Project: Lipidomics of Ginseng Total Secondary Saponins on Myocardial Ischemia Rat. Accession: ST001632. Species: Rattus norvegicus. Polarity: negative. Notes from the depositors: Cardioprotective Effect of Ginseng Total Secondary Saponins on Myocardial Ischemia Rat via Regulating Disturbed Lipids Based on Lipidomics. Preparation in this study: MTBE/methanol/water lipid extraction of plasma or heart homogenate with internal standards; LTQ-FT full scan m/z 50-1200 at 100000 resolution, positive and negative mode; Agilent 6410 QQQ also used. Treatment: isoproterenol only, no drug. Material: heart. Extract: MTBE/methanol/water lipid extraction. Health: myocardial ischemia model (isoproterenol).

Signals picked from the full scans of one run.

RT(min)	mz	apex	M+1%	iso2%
3.42	836.587	2.9e4	45	-
6.61	943.654	1.6e4	55	-
6.63	661.276	6.3e4	32	6
6.78	623.237	7.0e4	28	-
6.79	691.225	1.9e4	28	-
6.81	601.255	2.8e5	29	4
6.92	586.316	1.7e4	29	-
6.99	498.263	3.1e4	22	-
7.03	595.289	1.7e5	30	4
7.05	643.289	7.7e4	31	6
7.05	663.276	3.8e4	30	-
7.08	619.288	1.1e6	29	4
7.08	687.276	1.3e5	36	6
7.08	755.264	2.5e4	34	-
7.14	853.577	5.1e4	43	12
7.14	826.559	2.7e4	44	29
7.14	713.474	2.0e4	40	-
7.16	568.268	1.3e5	33	4
7.16	740.493	4.5e4	39	-
7.16	520.268	1.9e4	27	-
7.16	590.250	1.6e4	-	-
7.19	544.269	1.1e5	26	-
7.19	566.251	1.6e4	26	-
7.23	595.290	8.9e4	29	4
7.23	663.276	1.8e4	-	-
7.29	538.316	4.2e4	27	-
7.30	645.305	2.6e4	30	-
7.32	1102.761	2.2e4	67	26
7.34	555.273	4.3e4	29	-
7.34	989.675	2.9e4	61	16
7.36	507.273	7.1e4	25	-
7.36	575.261	2.1e4	27	-
7.39	748.305	1.6e4	-	-
7.41	612.329	1.7e6	32	4
7.41	680.317	1.2e5	33	-
7.43	564.330	7.2e5	31	4
7.43	632.317	9.9e4	27	-
7.43	1179.663	3.2e4	-	-
7.43	836.586	2.3e4	35	-
7.43	723.502	2.0e4	43	-
7.45	1083.663	7.8e4	67	16
7.46	1155.663	5.3e4	70	24
7.46	596.298	2.4e4	30	-
7.48	588.329	2.1e6	29	4
7.48	1131.662	1.7e5	63	26
7.48	1107.662	1.5e5	53	23
7.48	656.317	5.5e4	33	-
7.48	1092.613	2.5e4	29	-
7.48	1091.610	2.2e4	-	-
7.50	528.309	3.9e4	27	-
7.51	1067.608	3.6e5	58	21
7.53	524.277	2.3e6	26	3
7.53	1049.562	3.8e5	60	18
7.53	572.298	1.8e4	-	-
7.53	1071.543	1.7e4	54	-
7.56	476.278	9.9e4	24	-
7.58	500.277	1.9e6	26	3
7.58	1025.562	4.3e5	57	-
7.58	977.563	6.6e4	63	16
7.58	507.272	4.6e4	-	-
7.58	501.273	2.7e4	-	-
7.58	512.781	1.6e4	37	-
7.58	1048.547	1.5e4	-	-
7.59	1001.561	7.5e5	54	17
7.59	500.781	2.6e4	-	-
7.61	1023.543	3.7e4	56	49
7.62	1019.609	9.4e4	65	22
7.62	500.270	7.9e4	-	-
7.62	571.288	3.0e4	-	-
7.64	1043.609	2.0e5	62	23
7.66	524.277	1.4e6	-	-
7.66	564.330	4.8e5	28	4
7.66	1107.662	4.0e4	55	-
7.66	528.309	2.3e4	-	-
7.66	632.317	1.6e4	-	-
7.66	1083.662	1.6e4	47	-
7.67	588.329	8.8e5	28	4
7.67	1049.562	1.8e5	54	20
7.67	592.264	5.7e4	26	-
7.67	1131.662	3.1e4	53	-
7.67	656.317	2.3e4	-	-
7.71	614.345	1.2e5	27	5
7.71	476.278	5.2e4	-	-
7.71	597.303	3.7e4	-	-
7.71	582.283	3.7e4	31	-
7.71	1047.544	2.3e4	-	-
7.71	1093.626	1.9e4	66	-
7.74	500.277	1.6e6	21	2
7.74	977.563	7.1e4	57	16
7.74	1070.626	1.9e4	38	-
7.76	1001.561	5.3e5	55	16
7.76	1023.543	4.3e4	56	-
7.76	500.781	1.7e4	-	-
7.77	568.265	8.6e4	28	6
7.77	558.283	4.6e4	37	-
7.77	996.535	4.5e4	60	-
7.79	526.293	6.9e5	27	3
7.79	1027.577	1.4e5	59	20
7.79	522.283	6.3e4	26	-
7.79	1022.551	1.6e4	-	-
